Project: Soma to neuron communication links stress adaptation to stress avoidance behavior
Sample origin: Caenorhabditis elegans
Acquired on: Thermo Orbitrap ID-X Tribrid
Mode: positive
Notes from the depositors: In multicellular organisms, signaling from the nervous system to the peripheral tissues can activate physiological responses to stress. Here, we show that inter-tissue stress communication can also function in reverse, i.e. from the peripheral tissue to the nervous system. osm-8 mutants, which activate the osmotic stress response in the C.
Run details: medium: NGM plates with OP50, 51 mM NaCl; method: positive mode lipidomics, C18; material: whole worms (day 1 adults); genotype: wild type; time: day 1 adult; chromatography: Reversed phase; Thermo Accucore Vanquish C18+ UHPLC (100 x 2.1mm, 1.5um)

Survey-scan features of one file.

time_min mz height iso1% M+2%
3.66 563.6982 4.8e5 - -
3.66 690.4336 4.6e5 33 -
3.66 526.4311 4.4e5 33 -
3.66 660.4232 3.7e5 - -
3.66 619.7461 3.5e5 123 -
3.66 456.4046 1.8e5 - -
3.66 468.4409 1.7e5 - -
3.66 932.5487 1.7e5 - -
3.69 874.5222 8.3e5 54 -
3.69 902.5382 7.0e5 64 -
3.69 606.3760 4.8e5 - -
3.69 886.5437 4.4e5 - -
3.69 929.1149 2.8e5 112 -
3.69 873.5091 1.9e5 - -
3.69 420.3317 1.9e5 - -
3.69 846.5113 1.9e5 - -
3.71 396.3471 3.2e5 - -
3.71 772.4753 2.9e5 - -
3.71 856.5114 2.2e5 68 -
3.71 854.5176 1.8e5 - -
3.71 484.4358 1.6e5 - -
3.74 481.3132 1.7e6 31 -
3.74 504.3894 1.6e6 25 -
3.74 680.3471 1.6e6 39 -
3.74 459.3314 1.3e6 37 -
3.74 890.5163 1.3e6 57 -
3.74 381.2997 1.3e6 22 -
3.74 659.2869 1.0e6 37 -
3.74 695.3579 9.1e5 43 -
3.74 738.4256 8.9e5 59 -
3.74 312.2896 8.1e5 - -
3.74 251.2368 8.0e5 16 -
3.74 662.4389 7.9e5 44 -
3.74 351.2892 6.4e5 26 -
3.74 464.3133 6.0e5 - -
3.74 517.3843 5.8e5 - -
3.74 850.5227 5.6e5 56 -
3.74 866.5172 4.6e5 62 -
3.74 399.3101 3.4e5 - -
3.74 710.3946 3.3e5 - -
